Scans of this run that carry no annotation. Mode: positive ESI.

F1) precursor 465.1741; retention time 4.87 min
M/Z|Height
465.1785|1.00
447.1667|0.04
419.1765|0.03
421.1469|0.03
456.0018|0.03
403.1704|0.02
287.8181|0.02
239.9907|0.02
122.9769|0.02
289.2518|0.02
167.9520|0.02

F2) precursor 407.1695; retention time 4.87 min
M/Z|Height
407.1751|1.00
389.1674|0.12
375.1557|0.08
347.1577|0.07
361.1684|0.07
363.1394|0.06
343.1509|0.05
375.1075|0.05
389.1265|0.04
329.1420|0.04
301.1446|0.04
283.1336|0.04
371.1529|0.03
345.1324|0.03

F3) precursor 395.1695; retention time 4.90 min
M/Z|Height
377.1680|1.00
363.1587|0.89
331.1559|0.75
317.1402|0.69
349.1769|0.56
359.1460|0.54
289.1400|0.53
335.1555|0.51
271.1321|0.50
289.1074|0.45
257.1159|0.45
275.1265|0.45
299.1275|0.45
313.1439|0.44

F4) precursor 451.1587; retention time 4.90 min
M/Z|Height
451.1545|1.00
433.1451|0.05
419.1401|0.04
407.1689|0.04
391.1501|0.03
389.1551|0.02
377.1792|0.02
407.1261|0.02
283.1314|0.02
214.1794|0.02
248.0874|0.01
152.8483|0.01
289.1458|0.01
195.9070|0.01

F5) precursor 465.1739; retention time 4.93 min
M/Z|Height
465.1769|1.00
447.1665|0.04
421.1848|0.04
433.1547|0.03
403.1753|0.03
447.2151|0.03
359.1508|0.03
448.7457|0.02
220.0964|0.02
421.6588|0.02
318.8281|0.02
429.1918|0.02
373.1431|0.02
152.9820|0.02

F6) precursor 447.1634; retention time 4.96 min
M/Z|Height
447.1627|1.00
429.1510|0.07
387.1474|0.04
429.2087|0.04
415.1931|0.04
415.1427|0.04
369.1349|0.04
401.1610|0.04
385.1604|0.04
403.1788|0.03
341.1405|0.03
351.1241|0.02
387.1875|0.02
419.1792|0.02

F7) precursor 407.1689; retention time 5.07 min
M/Z|Height
407.1721|1.00
389.1622|0.14
375.1544|0.09
347.1534|0.08
343.1540|0.07
301.1427|0.06
329.1387|0.06
361.1654|0.05
375.1023|0.05
371.1491|0.05
283.1319|0.05
333.1425|0.05
347.1150|0.05
363.1362|0.04

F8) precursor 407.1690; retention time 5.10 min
M/Z|Height
407.1723|1.00
389.1602|0.13
329.1426|0.07
347.1530|0.07
375.1542|0.07
343.1562|0.06
301.1453|0.06
361.1690|0.06
363.1403|0.06
283.1333|0.05
315.1266|0.05
371.1492|0.04
269.1162|0.04
297.1498|0.04

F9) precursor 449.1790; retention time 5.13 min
M/Z|Height
431.1696|1.00
417.1632|0.58
389.1681|0.53
353.1410|0.49
405.1515|0.49
431.2157|0.46
343.1556|0.43
153.0541|0.41
403.1810|0.41
387.1799|0.37
297.1481|0.37
417.2041|0.37
387.1412|0.36
357.1713|0.34

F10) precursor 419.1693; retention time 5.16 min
M/Z|Height
419.1731|1.00
401.1597|0.08
373.1671|0.04
359.1555|0.04
387.1512|0.04
355.1555|0.03
383.1515|0.03
357.1700|0.03
375.1820|0.02
341.1402|0.02
375.1435|0.02
313.1425|0.02
327.1256|0.02
401.2054|0.02

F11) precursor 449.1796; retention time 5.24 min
M/Z|Height
449.1862|1.00
431.1710|0.09
405.1483|0.05
417.1608|0.05
403.1765|0.05
343.1557|0.04
389.1667|0.04
371.1573|0.04
405.1934|0.04
385.1658|0.03
413.1639|0.03

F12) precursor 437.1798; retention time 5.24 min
M/Z|Height
419.1756|1.00
405.1621|0.71
393.1463|0.54
391.1783|0.50
375.1402|0.43
359.1523|0.41
331.1537|0.40
377.1218|0.39
299.1265|0.38
375.1805|0.37
377.1638|0.37
363.1520|0.36
313.1434|0.35
373.1666|0.34

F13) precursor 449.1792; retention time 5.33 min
M/Z|Height
431.1732|1.00
405.1476|0.53
389.1639|0.52
375.1476|0.50
417.1634|0.48
387.1801|0.44
417.1163|0.42
403.1779|0.41
325.1443|0.40
385.1674|0.40
371.1519|0.40
297.1124|0.34
343.1550|0.32
353.1394|0.31

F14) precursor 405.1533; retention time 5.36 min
M/Z|Height
405.1502|1.00
387.1393|0.09
387.1846|0.08
359.1487|0.08
345.1351|0.07
341.1744|0.07
341.1375|0.07
327.1223|0.06
299.1269|0.05
373.1330|0.05
359.1859|0.05
343.1510|0.04
361.1620|0.04
369.1711|0.04

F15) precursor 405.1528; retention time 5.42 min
M/Z|Height
405.1500|1.00
387.1836|0.09
387.1387|0.08
359.1479|0.07
345.1310|0.07
341.1749|0.06
299.1277|0.06
327.1245|0.06
373.1327|0.06
359.1857|0.06
327.1543|0.05
313.1436|0.05
369.1694|0.05
341.1394|0.04

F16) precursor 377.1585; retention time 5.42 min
M/Z|Height
377.1616|1.00
359.1514|0.18
331.1552|0.16
313.1446|0.13
299.1287|0.12
317.1417|0.12
271.1317|0.10
345.1408|0.08
285.1472|0.08
257.1160|0.07
341.1396|0.06
243.1368|0.06
359.1885|0.06
289.1425|0.05

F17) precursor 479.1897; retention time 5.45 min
M/Z|Height
461.1829|1.00
447.1732|0.94
435.1566|0.68
401.1589|0.62
419.1760|0.52
387.1529|0.50
433.1897|0.50
447.1246|0.49
355.1550|0.47
415.1757|0.46
383.1476|0.44
429.1597|0.44
167.0692|0.42
417.1886|0.41

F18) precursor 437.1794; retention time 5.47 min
M/Z|Height
419.1718|1.00
377.1638|0.99
405.1557|0.70
393.1449|0.58
313.1439|0.52
391.1785|0.50
363.1549|0.49
341.1404|0.46
355.1558|0.42

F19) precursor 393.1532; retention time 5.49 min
M/Z|Height
393.1558|1.00
375.1403|0.15
315.1244|0.14
375.1837|0.12
347.1522|0.12
333.1364|0.11
329.1422|0.11
287.1294|0.11
361.1267|0.10
329.1696|0.10
315.1604|0.09
301.1454|0.08
269.1161|0.08
273.1103|0.08

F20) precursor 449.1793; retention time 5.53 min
M/Z|Height
449.1846|1.00
431.1700|0.07
417.1568|0.06
389.1602|0.06
343.1533|0.06
403.1766|0.05
405.1469|0.05
385.1611|0.05
325.1419|0.04
371.1458|0.04
353.1395|0.04
405.1921|0.04
357.1351|0.03
329.1367|0.03

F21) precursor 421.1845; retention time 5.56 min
M/Z|Height
403.1767|1.00
377.1568|0.87
389.1726|0.60
389.1191|0.60
357.1686|0.60
343.1544|0.57
403.1291|0.53
361.1279|0.52
359.1455|0.52
385.1659|0.50
375.1859|0.49
361.1709|0.46
297.1477|0.43
325.1413|0.40

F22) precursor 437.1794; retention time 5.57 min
M/Z|Height
419.1707|1.00
405.1619|0.77
359.1501|0.73
377.1694|0.68
341.1382|0.67
317.1332|0.61
313.1417|0.59
393.1477|0.58
391.1791|0.58
257.1160|0.55
331.1536|0.51
401.1584|0.50
327.1228|0.49
373.1662|0.49

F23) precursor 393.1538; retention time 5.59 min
M/Z|Height
393.1555|1.00
375.1395|0.15
347.1517|0.13
315.1244|0.12
287.1291|0.12
333.1368|0.12
329.1395|0.11
375.1827|0.11
315.1600|0.09
269.1165|0.09
329.1760|0.08
361.1255|0.08
273.1100|0.08
357.1663|0.07

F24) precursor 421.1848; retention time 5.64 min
M/Z|Height
403.1768|1.00
357.1696|0.66
375.1847|0.62
389.1656|0.60
377.1546|0.58
361.1681|0.58
315.1577|0.53
361.1273|0.51
385.1657|0.51
343.1535|0.48
403.1282|0.46
329.1382|0.42
339.1577|0.39
301.1413|0.38

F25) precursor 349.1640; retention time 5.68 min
M/Z|Height
349.1607|1.00
331.1553|0.34
303.1598|0.25
285.1492|0.19
271.1314|0.16
289.1407|0.15
313.1444|0.14
243.1365|0.14
303.1241|0.13
257.1526|0.11
243.1003|0.10
257.1165|0.10
289.1029|0.09
229.1217|0.09

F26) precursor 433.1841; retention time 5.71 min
M/Z|Height
415.1751|1.00
387.1824|0.87
355.1540|0.73
373.1682|0.66
389.1544|0.66
401.1685|0.64
369.1696|0.64
337.1424|0.62
327.1569|0.57
341.1704|0.56
373.1236|0.55
341.1419|0.51
323.1630|0.50
327.1267|0.50

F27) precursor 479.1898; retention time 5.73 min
M/Z|Height
479.1965|1.00
461.1790|0.11
447.1674|0.08
419.1777|0.05
383.1478|0.05
355.1528|0.05
433.1875|0.05
341.1382|0.04
401.1584|0.04
369.1704|0.04
369.1319|0.04
443.1683|0.04
327.1575|0.04
415.1735|0.04

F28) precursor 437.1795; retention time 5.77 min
M/Z|Height
419.1690|1.00
359.1480|0.98
405.1577|0.82
373.1642|0.74
393.1481|0.74
299.1291|0.73
377.1672|0.70
391.1800|0.69
345.1362|0.58
313.1446|0.58
341.1400|0.58
363.1434|0.56
271.1318|0.55
355.1555|0.50

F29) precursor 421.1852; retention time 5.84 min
M/Z|Height
403.1754|1.00
357.1700|0.72
343.1546|0.67
315.1593|0.60
361.1279|0.59
361.1627|0.58
389.1150|0.51
389.1623|0.51
329.1385|0.47
403.1283|0.42
315.1237|0.39
375.1837|0.37
385.1655|0.37
297.1474|0.37

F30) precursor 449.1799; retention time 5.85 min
M/Z|Height
449.1819|1.00
431.1646|0.06
371.1472|0.06
417.1567|0.05
431.2213|0.05
403.1713|0.05
389.1579|0.05
405.1913|0.05
343.1547|0.05
387.1795|0.04
329.1399|0.04
385.1636|0.04
357.1725|0.03
311.1287|0.03

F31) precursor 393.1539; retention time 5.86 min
M/Z|Height
393.1496|1.00
315.1213|0.14
333.1326|0.13
375.1827|0.13
375.1393|0.12
287.1266|0.12
347.1490|0.12
329.1738|0.10
315.1581|0.10
301.1421|0.09
329.1379|0.09
361.1277|0.09
357.1662|0.08
273.1101|0.08

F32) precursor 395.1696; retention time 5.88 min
M/Z|Height
395.1732|1.00
317.1398|0.27
377.1602|0.24
335.1539|0.22
299.1286|0.20
349.1683|0.20
331.1536|0.19
363.1484|0.18
289.1426|0.17
271.1317|0.16
359.1501|0.15
275.1255|0.15
257.1167|0.15
313.1448|0.14

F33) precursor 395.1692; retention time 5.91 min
M/Z|Height
377.1592|1.00
317.1402|0.99
331.1560|0.75
271.1317|0.69
335.1490|0.63
299.1290|0.62
289.1414|0.62
359.1488|0.60
285.1112|0.59
349.1687|0.58
257.1159|0.58
345.1351|0.55
303.1242|0.55
363.1416|0.51

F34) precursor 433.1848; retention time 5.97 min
M/Z|Height
433.1897|1.00
415.1710|0.11
369.1689|0.09
373.1664|0.09
355.1538|0.08
401.1600|0.07
389.1544|0.07
387.1809|0.06
327.1587|0.06
397.1604|0.06
341.1382|0.06
415.2136|0.05
373.1269|0.05
313.1431|0.05

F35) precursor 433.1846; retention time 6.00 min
M/Z|Height
433.1891|1.00
415.1718|0.10
373.1683|0.09
387.1830|0.09
369.1713|0.08
355.1560|0.07
327.1614|0.06
341.1761|0.06
309.1494|0.05
401.1615|0.05
341.1402|0.05
389.1538|0.05
397.1609|0.05
313.1452|0.05

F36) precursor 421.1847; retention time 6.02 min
M/Z|Height
403.1752|1.00
343.1548|0.88
361.1662|0.74
357.1711|0.65
315.1593|0.61
325.1446|0.57
389.1590|0.57
375.1821|0.56
297.1483|0.56
389.1212|0.55
385.1662|0.55
329.1396|0.51
315.1231|0.47
301.1434|0.46

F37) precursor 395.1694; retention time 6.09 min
M/Z|Height
317.1380|1.00
377.1571|0.75
359.1481|0.67
299.1270|0.66
289.1427|0.62
271.1314|0.59
335.1487|0.57
349.1685|0.55
331.1529|0.54
363.1459|0.48
257.1162|0.46
345.1328|0.45
275.1263|0.44
285.1104|0.44

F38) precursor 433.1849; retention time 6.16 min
M/Z|Height
433.1884|1.00
369.1709|0.09
327.1592|0.08
355.1543|0.08
415.1705|0.08
373.1632|0.07
387.1797|0.07
401.1611|0.06
341.1754|0.05
415.2219|0.05
313.1436|0.05
309.1479|0.05
337.1433|0.05
295.1327|0.05

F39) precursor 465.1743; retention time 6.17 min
M/Z|Height
465.1689|1.00
433.1425|0.06
447.2129|0.05
345.1325|0.04
369.1701|0.04
421.1853|0.04
433.1942|0.04
403.1760|0.04
241.1211|0.04
447.1630|0.04
387.1816|0.03
299.1280|0.03
207.1013|0.03
405.1569|0.03

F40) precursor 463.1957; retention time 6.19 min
M/Z|Height
445.1852|1.00
385.1668|0.74
371.1471|0.58
431.1779|0.58
357.1707|0.57
417.1918|0.57
419.2102|0.57
403.1764|0.57
325.1444|0.55
431.1346|0.55
339.1614|0.54
427.1725|0.50
413.1581|0.44
367.1529|0.44

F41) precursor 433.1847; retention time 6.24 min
M/Z|Height
433.1880|1.00
415.1714|0.13
355.1537|0.09
373.1653|0.09
327.1590|0.08
369.1702|0.07
387.1789|0.07
313.1435|0.07
401.1600|0.07
295.1327|0.06
341.1685|0.06
341.1433|0.06
415.2230|0.05
389.1523|0.05

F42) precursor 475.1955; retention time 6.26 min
M/Z|Height
475.1986|1.00
457.1778|0.08
457.2247|0.06
369.1706|0.05
443.1744|0.05
355.1552|0.05
351.1583|0.05
397.1641|0.05
379.1486|0.04
429.1900|0.04
431.2077|0.04
415.1740|0.04
365.1739|0.04
383.1493|0.03

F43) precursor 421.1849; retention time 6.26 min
M/Z|Height
421.1899|1.00
343.1558|0.15
403.1737|0.13
361.1685|0.12
315.1606|0.10
357.1719|0.10
389.1617|0.10
301.1453|0.09
377.1559|0.09
375.1796|0.09
385.1624|0.08
329.1403|0.08
297.1501|0.08
283.1328|0.08

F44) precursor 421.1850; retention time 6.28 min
M/Z|Height
421.1888|1.00
403.1733|0.17
343.1549|0.15
361.1671|0.13
375.1827|0.12
357.1712|0.12
297.1494|0.12
389.1584|0.11
315.1597|0.11
329.1396|0.09
325.1437|0.09
385.1659|0.09
283.1314|0.09
301.1445|0.08

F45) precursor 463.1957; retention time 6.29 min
M/Z|Height
445.1843|1.00
385.1640|0.75
339.1585|0.70
431.1717|0.65
419.1634|0.58
417.1914|0.57
367.1531|0.55
371.1472|0.53
399.1793|0.51
325.1409|0.50
357.1685|0.48
403.1725|0.47
297.1471|0.46
343.1530|0.43

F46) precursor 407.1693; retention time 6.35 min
M/Z|Height
407.1719|1.00
389.1566|0.10
329.1402|0.10
375.1468|0.09
347.1519|0.08
361.1646|0.08
389.1994|0.07
301.1455|0.07
343.1553|0.07
343.1928|0.07
329.1767|0.07
311.1296|0.06
241.1220|0.06
287.1292|0.06

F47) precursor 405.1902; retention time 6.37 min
M/Z|Height
405.1937|1.00
387.1835|0.22
327.1611|0.17
359.1857|0.16
345.1721|0.16
341.1767|0.14
327.1248|0.13
369.1714|0.12
299.1608|0.12
299.1314|0.11
313.1449|0.11
309.1500|0.11
285.1497|0.11
373.1654|0.11

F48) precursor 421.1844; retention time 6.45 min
M/Z|Height
421.1888|1.00
403.1727|0.14
343.1534|0.13
325.1416|0.10
357.1692|0.10
361.1657|0.10
375.1804|0.09
389.1587|0.09
315.1582|0.09
301.1417|0.08
297.1473|0.08
329.1377|0.07
385.1594|0.07
311.1263|0.06

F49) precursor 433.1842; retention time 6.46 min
M/Z|Height
433.1870|1.00
415.1707|0.09
387.1810|0.08
373.1663|0.07
369.1710|0.07
415.2209|0.07
327.1595|0.06
355.1548|0.06
401.1597|0.06
309.1486|0.06
313.1437|0.05
341.1395|0.05
267.1384|0.05
337.1438|0.05

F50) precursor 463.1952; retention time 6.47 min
M/Z|Height
445.1823|1.00
385.1657|0.63
431.1733|0.61
367.1558|0.59
325.1454|0.57
357.1713|0.54
339.1608|0.49
419.2089|0.45
403.1788|0.44
431.1324|0.43
353.1388|0.43
419.1684|0.42
353.1757|0.40
297.1501|0.40

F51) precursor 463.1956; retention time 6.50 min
M/Z|Height
463.2015|1.00
445.1811|0.08
431.1702|0.07
385.1649|0.06
403.1762|0.06
367.1538|0.06
339.1595|0.05
357.1708|0.05
325.1441|0.05
419.1609|0.05
297.1477|0.05
255.1371|0.05
367.1908|0.04
427.2195|0.04

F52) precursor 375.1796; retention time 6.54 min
M/Z|Height
375.1819|1.00
357.1716|0.13
329.1765|0.10
315.1608|0.10
297.1498|0.09
311.1658|0.08
269.1537|0.06
315.1247|0.06
343.1565|0.06
255.1371|0.05
301.1452|0.05
329.1395|0.05
357.1346|0.04
297.1142|0.04

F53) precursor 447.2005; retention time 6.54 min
M/Z|Height
429.1911|1.00
369.1713|0.79
387.1810|0.63
323.1648|0.62
383.1869|0.60
341.1753|0.57
401.1941|0.56
415.1819|0.54
351.1601|0.48
355.1549|0.47
403.1751|0.47
411.1788|0.45
313.1440|0.39
323.1283|0.39

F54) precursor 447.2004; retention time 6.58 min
M/Z|Height
429.1906|1.00
369.1708|0.97
341.1746|0.71
401.1973|0.67
387.1790|0.64
403.1692|0.63
351.1597|0.59
341.1384|0.59
323.1639|0.55
415.1771|0.55
355.1545|0.54
327.1596|0.53
415.1301|0.53
411.1797|0.51

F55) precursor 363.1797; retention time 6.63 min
M/Z|Height
345.1688|1.00
285.1473|0.71
317.1736|0.64
303.1581|0.54
299.1629|0.51
257.1526|0.41
303.1221|0.38
327.1585|0.33
243.1364|0.32
331.1539|0.31
271.1313|0.29
229.1213|0.27
271.1682|0.27
317.1372|0.25

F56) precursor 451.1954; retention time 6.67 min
M/Z|Height
373.1661|1.00
419.1704|0.96
433.1853|0.96
355.1550|0.95
391.1783|0.93
359.1471|0.80
327.1604|0.65
313.1458|0.64
387.1831|0.61
345.1711|0.59
285.1472|0.56
407.1605|0.56
331.1551|0.56
415.1721|0.56

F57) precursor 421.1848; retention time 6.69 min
M/Z|Height
421.1868|1.00
343.1544|0.12
403.1713|0.12
377.1567|0.10
389.1553|0.09
375.1821|0.09
315.1595|0.08
361.1657|0.08
301.1439|0.08
329.1393|0.08
357.1701|0.07
325.1437|0.06
385.1651|0.06
283.1336|0.06

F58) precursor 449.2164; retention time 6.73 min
M/Z|Height
449.2226|1.00
389.1574|0.26
431.2136|0.23
371.1858|0.22
371.1454|0.22
431.1708|0.22
417.1483|0.21
353.1763|0.21
405.1912|0.21
329.1401|0.20
357.1355|0.20
343.1553|0.20
367.1922|0.16
339.1602|0.16

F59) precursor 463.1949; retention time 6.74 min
M/Z|Height
463.1987|1.00
445.1825|0.09
339.1594|0.06
385.1629|0.06
343.1523|0.04
283.1315|0.04
371.1470|0.04
357.1647|0.04
431.1729|0.04
417.1914|0.04
403.1762|0.04
297.1478|0.04
149.0951|0.04
353.1373|0.04

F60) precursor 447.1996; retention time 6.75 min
M/Z|Height
429.1880|1.00
387.1819|0.77
369.1705|0.74
415.1765|0.68
403.1684|0.67
383.1859|0.63
401.1934|0.62
309.1491|0.58
341.1745|0.57
351.1588|0.57
323.1649|0.56
387.1395|0.52
327.1601|0.49
355.1881|0.48

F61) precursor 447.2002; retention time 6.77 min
M/Z|Height
429.1866|1.00
369.1707|0.88
387.1819|0.82
355.1547|0.76
415.1787|0.71
341.1762|0.70
383.1862|0.70
323.1649|0.66
401.1933|0.62
351.1600|0.56
373.1634|0.53
355.1920|0.52
327.1601|0.51
229.1210|0.48

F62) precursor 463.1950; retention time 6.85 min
M/Z|Height
463.1983|1.00
431.1681|0.08
385.1606|0.06
403.1754|0.06
445.1783|0.05
417.1885|0.05
445.2305|0.05
325.1448|0.05
297.1485|0.05
357.1695|0.05
343.1553|0.04
367.1542|0.04
203.1061|0.04
339.1582|0.04

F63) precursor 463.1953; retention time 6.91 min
M/Z|Height
463.1975|1.00
445.1776|0.07
431.1686|0.07
385.1617|0.06
339.1591|0.05
367.1918|0.04
403.1696|0.04
445.2367|0.04
419.2079|0.04
427.2123|0.04
357.1698|0.04
325.1449|0.04
353.1401|0.04
371.1845|0.03

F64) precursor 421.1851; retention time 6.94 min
M/Z|Height
421.1865|1.00
343.1556|0.11
389.1587|0.11
361.1671|0.10
403.1718|0.10
315.1608|0.08
297.1501|0.07
385.1627|0.06
283.1329|0.06
329.1396|0.06
325.1452|0.06
357.1715|0.06
311.1297|0.06
301.1453|0.06

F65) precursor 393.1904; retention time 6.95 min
M/Z|Height
375.1816|1.00
315.1595|0.98
361.1652|0.77
333.1673|0.69
269.1533|0.68
347.1849|0.68
333.1318|0.63
297.1486|0.62
343.1547|0.62
273.1473|0.61
287.1637|0.58
329.1749|0.57
383.9992|0.55
357.1701|0.54

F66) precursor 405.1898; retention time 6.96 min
M/Z|Height
405.1921|1.00
387.1796|0.16
327.1593|0.14
359.1864|0.11
345.1704|0.11
299.1639|0.10
373.1655|0.10
341.1751|0.10
313.1436|0.09
285.1478|0.07
345.1340|0.07
369.1700|0.07
309.1485|0.07
267.1372|0.07

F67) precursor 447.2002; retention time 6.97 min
M/Z|Height
447.2067|1.00
429.1882|0.11
369.1707|0.10
415.1752|0.08
401.1985|0.07
355.1545|0.07
309.1492|0.06
387.1819|0.06
403.1672|0.06
411.1764|0.06
341.1746|0.06
351.1594|0.05
323.1651|0.05
383.1854|0.05

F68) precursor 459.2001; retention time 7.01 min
M/Z|Height
459.2037|1.00
441.1839|0.07
399.1781|0.07
395.1846|0.07
353.1747|0.06
415.2123|0.05
381.1696|0.05
441.2378|0.05
413.1892|0.05
367.1531|0.05
427.1733|0.05
335.1640|0.04
293.1568|0.04
415.1640|0.04

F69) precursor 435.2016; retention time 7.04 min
M/Z|Height
417.1893|1.00
357.1696|0.95
339.1574|0.70
343.1538|0.69
403.1755|0.66
375.1826|0.59
329.1741|0.59
371.1842|0.59
403.1308|0.58
311.1629|0.58
297.1475|0.56
391.1692|0.54
389.1969|0.54
315.1582|0.53

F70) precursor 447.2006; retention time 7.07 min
M/Z|Height
447.2065|1.00
429.1858|0.11
369.1684|0.10
401.1942|0.08
387.1808|0.07
327.1577|0.07
403.1691|0.07
309.1474|0.07
313.1419|0.06
341.1740|0.06
355.1531|0.06
429.2284|0.06
351.1575|0.06
323.1640|0.06

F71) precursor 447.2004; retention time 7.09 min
M/Z|Height
447.2062|1.00
429.1861|0.11
387.1804|0.08
415.1753|0.08
401.1928|0.07
369.1692|0.07
383.1838|0.06
341.1742|0.06
411.1749|0.06
309.1474|0.06
323.1638|0.06
355.1543|0.06
327.1588|0.06
403.1704|0.05

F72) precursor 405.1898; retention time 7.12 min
M/Z|Height
405.1918|1.00
387.1783|0.13
327.1606|0.12
373.1660|0.10
345.1721|0.10
341.1761|0.09
359.1874|0.09
299.1653|0.09
313.1445|0.08
355.1551|0.07
285.1495|0.07
387.2214|0.07
373.1275|0.07
309.1497|0.07

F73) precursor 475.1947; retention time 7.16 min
M/Z|Height
475.1905|1.00
457.2262|0.07
431.2031|0.06
443.1601|0.06
415.1718|0.04
397.1578|0.04
351.1591|0.04
337.1451|0.04
443.2105|0.03
149.0955|0.03
369.2082|0.03
383.1881|0.03
397.2011|0.03
165.0906|0.03

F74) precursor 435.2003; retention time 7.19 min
M/Z|Height
357.1710|1.00
403.1773|0.82
375.1829|0.79
417.1897|0.67
385.1634|0.64
325.1429|0.62
403.1296|0.59
339.1599|0.54
329.1753|0.53
343.1518|0.52
311.1640|0.46
297.1496|0.46
361.1657|0.45
371.1857|0.45

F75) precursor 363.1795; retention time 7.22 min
M/Z|Height
363.1819|1.00
345.1716|0.26
285.1492|0.24
317.1768|0.23
303.1609|0.18
331.1553|0.18
299.1659|0.16
257.1530|0.13
327.1606|0.12
243.1365|0.11
257.1165|0.11
271.1328|0.11
345.2074|0.10
243.1014|0.10

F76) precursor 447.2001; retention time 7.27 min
M/Z|Height
447.2057|1.00
369.1718|0.09
415.1761|0.08
429.2350|0.08
383.1868|0.07
429.1851|0.06
309.1501|0.06
387.1786|0.06
341.1770|0.05
327.1606|0.05
295.1713|0.05
351.1611|0.05
415.1266|0.05
355.1938|0.05

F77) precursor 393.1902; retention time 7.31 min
M/Z|Height
333.1699|1.00
375.1807|0.96
315.1584|0.96
383.9984|0.70
329.1736|0.68
347.1887|0.67
343.1534|0.61
361.1641|0.61
301.1421|0.60
297.1465|0.56
333.1344|0.55
255.1378|0.51
287.1617|0.49
273.1477|0.48

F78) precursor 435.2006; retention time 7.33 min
M/Z|Height
417.1895|1.00
357.1700|0.83
403.1746|0.83
343.1539|0.74
311.1629|0.67
375.1785|0.61
329.1738|0.60
315.1586|0.56
325.1424|0.56
311.1270|0.54
385.1628|0.54
283.1314|0.51
399.1789|0.51
339.1585|0.49

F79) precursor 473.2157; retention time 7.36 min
M/Z|Height
455.2000|1.00
441.1945|0.88
353.1761|0.82
429.2299|0.81
455.2564|0.78
367.1913|0.71
395.1857|0.70
427.2107|0.68
349.1798|0.66
441.1511|0.64
335.1642|0.57
413.1966|0.57
381.2070|0.54
437.1951|0.52

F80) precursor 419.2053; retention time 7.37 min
M/Z|Height
401.1987|1.00
341.1763|0.99
387.1393|0.83
359.1858|0.81
387.1788|0.71
327.1609|0.60
373.2031|0.59
359.1478|0.56
355.1877|0.54
375.1749|0.52
299.1651|0.51
323.1650|0.50
369.1722|0.50
341.1399|0.49

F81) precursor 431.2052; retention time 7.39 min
M/Z|Height
371.1876|1.00
385.2041|0.86
413.1949|0.85
353.1757|0.85
367.1915|0.58
387.1776|0.54
325.1458|0.51
399.1822|0.51
311.1659|0.51
325.1811|0.47
413.2440|0.46
371.1499|0.45
307.1698|0.45
381.1705|0.45

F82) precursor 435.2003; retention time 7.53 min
M/Z|Height
435.2057|1.00
403.1744|0.11
357.1687|0.11
417.1844|0.11
329.1736|0.08
297.1470|0.08
325.1422|0.08
375.1845|0.07
343.1523|0.07
371.1827|0.07
315.1576|0.06
399.1794|0.06
339.1579|0.06
311.1619|0.06

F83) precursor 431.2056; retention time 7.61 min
M/Z|Height
431.2108|1.00
413.1937|0.13
353.1758|0.09
371.1877|0.09
399.1815|0.08
385.2004|0.08
387.1799|0.08
371.1490|0.07
367.1920|0.06
325.1803|0.06
413.2387|0.06
311.1660|0.06
339.1598|0.06
357.1707|0.06

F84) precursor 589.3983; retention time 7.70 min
M/Z|Height
589.3978|1.00
229.1823|0.01
173.0961|0.01
214.1595|0.01

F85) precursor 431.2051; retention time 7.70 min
M/Z|Height
431.2106|1.00
353.1765|0.12
413.1935|0.12
371.1873|0.10
399.1803|0.09
385.2013|0.09
339.1610|0.08
367.1922|0.07
325.1810|0.07
413.2399|0.07
311.1658|0.07
387.1757|0.07
297.1856|0.06
293.1545|0.06

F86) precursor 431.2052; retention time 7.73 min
M/Z|Height
431.2097|1.00
413.1935|0.14
353.1758|0.11
371.1882|0.10
385.2028|0.09
399.1819|0.08
311.1654|0.08
325.1810|0.07
339.1613|0.07
371.1497|0.07
357.1717|0.07
353.2129|0.06
325.1450|0.06
413.2404|0.06

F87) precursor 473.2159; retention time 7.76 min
M/Z|Height
473.2205|1.00
455.1986|0.09
441.1967|0.09
429.2302|0.05
455.2466|0.05
353.1744|0.05
441.1505|0.04
335.1639|0.04
367.1906|0.04
413.1959|0.04
377.1736|0.04
427.2119|0.04
427.2491|0.04
381.2031|0.04

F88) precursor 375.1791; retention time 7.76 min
M/Z|Height
375.1811|1.00
315.1601|0.17
357.1709|0.14
297.1499|0.11
357.2079|0.10
329.1762|0.10
343.1554|0.09
269.1529|0.07
255.1375|0.06
315.1243|0.06
311.1650|0.06
301.1446|0.06
283.1705|0.06
287.1623|0.05

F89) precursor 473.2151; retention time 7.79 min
M/Z|Height
473.2199|1.00
367.1924|0.07
455.2545|0.07
455.1950|0.06
427.2128|0.05
151.0754|0.05
121.1009|0.05
385.2028|0.04
307.1338|0.04
409.2029|0.04
191.1069|0.04
395.1858|0.04
441.1934|0.04
395.2233|0.04

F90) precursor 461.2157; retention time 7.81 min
M/Z|Height
443.1992|1.00
383.1861|0.90
429.1902|0.81
401.2000|0.79
365.1761|0.72
369.1705|0.69
443.2476|0.60
415.2184|0.55
355.1906|0.54
337.1799|0.53
383.2230|0.53
417.2256|0.52
355.1552|0.49
365.2114|0.49

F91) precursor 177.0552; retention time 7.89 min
M/Z|Height
149.0228|1.00

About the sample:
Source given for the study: environmental samples
Acquired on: Q Exactive
Run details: material: deep seawater dissolved organic matter; setting: California Current Ecosystem, deep water (>500 m)
Title: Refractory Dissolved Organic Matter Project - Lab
